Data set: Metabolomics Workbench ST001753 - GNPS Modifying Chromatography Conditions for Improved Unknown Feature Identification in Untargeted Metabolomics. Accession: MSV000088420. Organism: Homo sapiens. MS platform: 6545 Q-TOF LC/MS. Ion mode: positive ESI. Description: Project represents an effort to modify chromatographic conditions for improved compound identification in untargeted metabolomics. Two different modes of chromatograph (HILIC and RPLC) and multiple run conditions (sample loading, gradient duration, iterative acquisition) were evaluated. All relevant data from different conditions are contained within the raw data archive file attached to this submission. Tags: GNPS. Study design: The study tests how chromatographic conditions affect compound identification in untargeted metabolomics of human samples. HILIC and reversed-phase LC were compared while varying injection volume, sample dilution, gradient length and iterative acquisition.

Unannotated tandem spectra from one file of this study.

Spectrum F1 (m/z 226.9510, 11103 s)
[158.0868]=12.43  [90.9767]=100.00  [80.9481]=11.65  [57.0353]=12.13  [56.9417]=6.22

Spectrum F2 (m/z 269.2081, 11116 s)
[226.2558]=100.00  [83.0851]=67.58  [64.9792]=21.66  [41.0376]=33.84

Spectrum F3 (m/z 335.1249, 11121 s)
[335.1208]=100.00  [303.2324]=6.41  [258.9861]=12.89  [247.1414]=14.25  [235.1208]=11.41  [131.0408]=12.32  [114.9737]=1.90  [114.9597]=11.54

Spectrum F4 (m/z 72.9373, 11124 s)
[72.9370]=34.81  [56.0501]=15.34  [55.9350]=38.11  [45.0335]=31.64  [44.0503]=100.00  [44.0113]=4.70  [42.0352]=16.78  [41.0397]=5.45

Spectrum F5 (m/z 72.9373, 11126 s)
[72.9368]=100.00  [55.9347]=78.91  [45.0525]=23.03  [45.0341]=58.30  [44.0500]=38.18  [43.0382]=13.76

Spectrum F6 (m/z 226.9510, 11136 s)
[197.0343]=8.56  [168.8653]=16.89  [167.0216]=11.31  [158.9635]=4.44  [151.0040]=10.03  [147.0109]=13.28  [115.9888]=6.99  [107.0826]=9.49  [90.9766]=100.00  [73.0401]=14.83  [57.0320]=8.03

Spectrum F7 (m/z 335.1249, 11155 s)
[335.1210]=100.00  [303.2185]=4.46  [303.1552]=8.87  [295.1886]=16.58  [289.0984]=4.26  [281.3338]=6.77  [247.1678]=7.23  [168.8829]=1.39  [109.0994]=9.55  [91.0519]=5.93  [44.0633]=4.32  [44.0497]=27.44

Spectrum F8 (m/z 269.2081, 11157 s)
[269.2057]=100.00  [196.1637]=53.86  [99.0772]=10.63  [99.0403]=85.69  [88.9782]=32.98  [85.0982]=78.27  [73.0408]=70.17  [73.0281]=48.56  [61.0610]=32.93  [56.0505]=5.82

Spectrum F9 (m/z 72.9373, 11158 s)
[72.9370]=100.00  [70.0633]=13.96  [56.0493]=19.35  [55.9337]=35.82  [45.0330]=49.34  [44.0497]=60.74  [44.0139]=20.69  [43.0359]=5.88  [43.0176]=11.82  [42.0336]=28.37  [41.0376]=5.30

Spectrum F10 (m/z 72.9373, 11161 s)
[72.9367]=100.00  [71.0682]=6.29  [70.0639]=12.63  [57.0578]=7.34  [55.9343]=59.23  [45.0337]=20.47  [45.0158]=6.67  [44.0498]=79.93  [43.0178]=14.61  [42.7793]=4.14  [42.3560]=3.26  [42.0336]=16.93  [41.0387]=26.51

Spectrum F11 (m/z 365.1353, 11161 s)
[365.1379]=100.00  [347.9598]=1.62  [321.3471]=2.83  [307.2628]=11.90  [262.2073]=6.20  [247.0877]=19.97  [203.0488]=7.98  [189.0613]=3.97  [117.0690]=6.16  [64.9778]=17.11  [60.0787]=4.70

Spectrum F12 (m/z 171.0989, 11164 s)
[143.0846]=50.49  [117.0407]=27.98  [104.9586]=27.86  [97.9377]=96.48  [93.9655]=69.87  [84.9751]=100.00  [53.9483]=30.64

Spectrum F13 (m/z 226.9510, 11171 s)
[197.0306]=11.14  [167.0167]=10.68  [164.9990]=5.60  [107.0487]=4.09  [90.9765]=100.00  [78.0424]=11.32  [69.0689]=9.19

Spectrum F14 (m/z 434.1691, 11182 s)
[281.0488]=5.16  [238.0804]=11.39  [237.0789]=100.00  [163.0596]=15.59  [85.1021]=4.74

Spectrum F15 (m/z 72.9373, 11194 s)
[72.9372]=85.30  [56.0507]=5.19  [55.9347]=100.00  [45.0332]=57.37  [44.0498]=79.54  [44.0132]=12.60  [43.0369]=9.51  [42.0337]=10.99

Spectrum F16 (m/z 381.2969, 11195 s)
[381.2982]=100.00  [335.2920]=8.20  [279.0640]=2.92  [267.1934]=2.25  [226.8924]=6.08  [173.0953]=14.69  [139.1102]=31.13  [90.9733]=9.76

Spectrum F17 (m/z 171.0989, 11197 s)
[98.9598]=46.70  [98.1267]=13.11  [97.9823]=4.67  [97.9391]=100.00  [78.9505]=62.01  [69.0703]=96.68  [68.9369]=39.48  [67.9572]=26.03  [53.9390]=13.45

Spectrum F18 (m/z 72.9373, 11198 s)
[72.9372]=90.97  [57.0583]=11.22  [56.0481]=31.71  [55.9345]=75.29  [46.0659]=4.62  [45.5533]=13.98  [45.1453]=5.19  [45.0338]=100.00  [44.0502]=75.63  [43.0172]=13.24  [42.0343]=18.20  [41.0382]=27.00

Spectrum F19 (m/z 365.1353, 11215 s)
[365.1326]=100.00  [333.9428]=9.04  [319.7299]=8.36  [300.8553]=13.09  [259.1979]=5.08  [254.8596]=6.74  [243.0974]=14.47  [203.0583]=6.16  [173.0032]=15.06  [163.0776]=5.80  [92.9788]=5.19  [88.0378]=6.48  [74.0963]=13.23  [46.0638]=6.63

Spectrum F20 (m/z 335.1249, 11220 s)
[303.2445]=9.00  [258.9905]=33.59  [228.8703]=22.71  [227.8873]=36.99  [176.0251]=6.30  [175.9435]=8.44  [152.9478]=100.00  [91.0641]=11.74  [91.0518]=58.71  [90.9770]=62.72  [64.9776]=36.74

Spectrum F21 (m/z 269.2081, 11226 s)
[269.2059]=100.00  [252.7769]=39.97  [227.0219]=6.43  [163.1814]=4.63  [163.1450]=66.89  [162.1112]=6.11  [71.0843]=36.96  [61.0383]=12.45  [57.0690]=27.29  [43.0165]=10.30

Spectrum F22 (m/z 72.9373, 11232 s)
[72.9369]=95.17  [69.9362]=18.16  [56.3478]=4.90  [55.9339]=60.21  [46.0651]=10.29  [45.3428]=8.29  [45.0546]=19.56  [45.0334]=88.48  [44.0496]=100.00  [43.0519]=11.08  [43.0174]=17.04  [42.0334]=36.57  [41.0382]=12.13

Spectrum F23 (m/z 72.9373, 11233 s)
[72.9375]=32.37  [70.2145]=5.44  [57.0539]=8.97  [55.9340]=12.76  [45.0521]=8.39  [45.0344]=48.49  [44.0499]=100.00  [43.0188]=14.97

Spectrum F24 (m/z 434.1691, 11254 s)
[385.1175]=5.08  [370.1095]=5.02  [311.0945]=4.23  [238.0802]=14.93  [237.0791]=100.00  [163.0602]=13.50  [83.0490]=7.51

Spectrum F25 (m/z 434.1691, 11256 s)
[385.1141]=11.86  [281.0435]=4.86  [238.0795]=7.67  [237.0780]=100.00  [164.0611]=4.68  [163.0598]=16.97  [121.0510]=7.26  [90.9753]=9.14  [85.1006]=5.40  [71.0865]=13.17  [57.0702]=4.60

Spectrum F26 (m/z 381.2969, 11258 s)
[381.2937]=100.00  [337.0325]=14.66  [336.2941]=53.76  [335.2220]=24.05  [333.0520]=36.21  [299.2725]=68.75  [238.8955]=13.45  [210.0510]=12.06  [98.0579]=52.00  [90.9730]=17.50  [61.0398]=33.15  [60.0557]=18.25  [57.0712]=72.61  [46.0648]=92.97

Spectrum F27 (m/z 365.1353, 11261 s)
[365.1369]=100.00  [333.2086]=11.85  [333.1579]=12.08  [333.0168]=4.46  [321.3853]=2.15  [307.2611]=8.79  [291.1133]=13.54  [262.2063]=6.87  [243.0984]=16.54  [169.1195]=1.46  [160.9555]=4.67  [109.0600]=4.65  [93.0719]=8.09  [90.9770]=11.18

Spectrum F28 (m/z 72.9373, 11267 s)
[72.9376]=100.00  [71.0678]=7.37  [57.0317]=2.94  [55.9348]=52.39  [45.0333]=20.48  [44.9969]=11.53  [44.0491]=7.92  [43.0533]=2.64  [43.0183]=22.19  [43.0002]=2.79  [42.0343]=10.65  [41.0383]=14.82

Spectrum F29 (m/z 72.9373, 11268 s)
[72.9368]=100.00  [58.0581]=7.80  [55.9349]=48.63  [45.0339]=20.98  [44.0498]=57.28  [42.0337]=18.36  [41.0386]=15.97

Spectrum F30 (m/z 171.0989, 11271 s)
[135.0798]=49.78  [96.9351]=57.57  [95.9717]=59.18  [94.9738]=32.13  [83.9461]=20.68  [81.9507]=29.15  [73.0642]=18.49  [72.0443]=100.00  [57.0717]=95.65  [44.0130]=63.53
